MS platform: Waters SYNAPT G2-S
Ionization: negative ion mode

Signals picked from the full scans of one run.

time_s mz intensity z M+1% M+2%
59 402.991 1.5e3 - - -
59 338.049 1.3e3 - - -
59 343.028 1.2e3 - - -
59 206.996 1.1e3 - - -
59 442.983 7.7e2 - - -
59 322.894 3.8e2 - - -
59 310.968 3.3e2 - - -
60 281.027 3.1e3 1 11 -
60 418.109 2.5e3 - - -
60 419.118 1.3e3 1 25 -
60 331.066 1.1e3 - - -
60 297.001 9.6e2 - - -
60 368.059 9.0e2 - - -
60 184.985 7.8e2 - - -
60 355.028 4.0e2 - - -
60 417.948 3.8e2 - - -
61 195.032 4.4e3 - - -
61 170.045 4.1e3 - - -
61 144.066 3.0e3 - - -
61 145.013 1.9e3 - - -
61 141.018 1.9e3 - - -
61 622.175 1.6e3 - - -
61 102.055 1.6e3 - - -
61 477.089 1.4e3 - - -
61 299.136 9.3e2 - - -
61 169.050 7.8e2 - - -
61 126.055 6.9e2 - - -
61 234.006 5.8e2 - - -
61 146.045 5.5e2 - - -
61 400.099 4.3e2 - - -
61 114.027 3.3e2 - - -
62 455.086 4.5e3 - - -
62 315.071 2.6e3 - - -
62 283.140 1.8e3 - - -
62 243.061 1.5e3 - - -
62 293.032 1.4e3 - - -
62 383.119 1.0e3 - - -
62 615.226 1.0e3 - - -
62 177.040 9.3e2 - - -
62 321.082 9.2e2 - - -
62 497.095 6.4e2 - - -
62 100.076 5.9e2 - - -
63 189.040 4.5e3 - - -
63 180.066 3.5e3 - - -
63 524.111 3.2e3 - - -
63 142.050 3.0e3 - - -
63 381.049 2.4e3 - - -
63 342.119 2.2e3 - - -
63 100.040 2.0e3 - - -
63 324.074 1.3e3 - - -
63 186.040 1.2e3 - - -
63 218.066 7.1e2 - - -
63 202.072 6.6e2 - - -
63 309.083 5.1e2 - - -
63 292.049 3.8e2 - - -
63 291.068 3.3e2 - - -
64 231.098 1.7e3 - - -
64 168.981 1.5e3 - - -
64 382.136 1.2e3 - - -
64 364.125 1.1e3 - - -
64 251.022 6.5e2 - - -
64 224.059 6.1e2 - - -
64 331.956 5.9e2 - - -
64 345.025 5.9e2 - - -
64 470.130 5.0e2 - - -
65 113.024 5.0e3 - - -
65 282.005 4.4e3 1 11 -
65 351.119 3.3e3 - - -
65 160.061 2.6e3 - - -
65 199.006 2.3e3 - - -
65 201.087 2.1e3 - - -
65 131.034 1.5e3 - - -
65 295.060 1.4e3 - - -
65 279.072 1.3e3 - - -
65 493.125 1.0e3 - - -
65 215.001 1.0e3 - - -
65 398.069 4.0e2 - - -
65 404.027 3.8e2 - - -
65 150.970 3.1e2 - - -
65 221.066 2.9e2 - - -
66 234.991 2.3e3 - - -
66 236.058 1.2e3 - - -
66 396.054 1.0e3 - - -
66 253.039 9.5e2 - - -
66 193.034 9.2e2 - - -
66 135.029 6.1e2 - - -
66 221.006 4.7e2 - - -
66 327.034 3.1e2 - - -
68 581.173 3.6e3 1 28 -
68 319.066 3.0e3 - - -
68 173.986 2.2e3 - - -
68 190.965 1.6e3 - - -
68 257.078 1.6e3 - - -
68 225.051 1.1e3 - - -
68 128.071 1.0e3 - - -
68 103.039 1.0e3 - - -
68 257.027 7.8e2 - - -
68 310.061 4.9e2 - - -
68 206.048 4.7e2 - - -
68 299.038 4.6e2 - - -
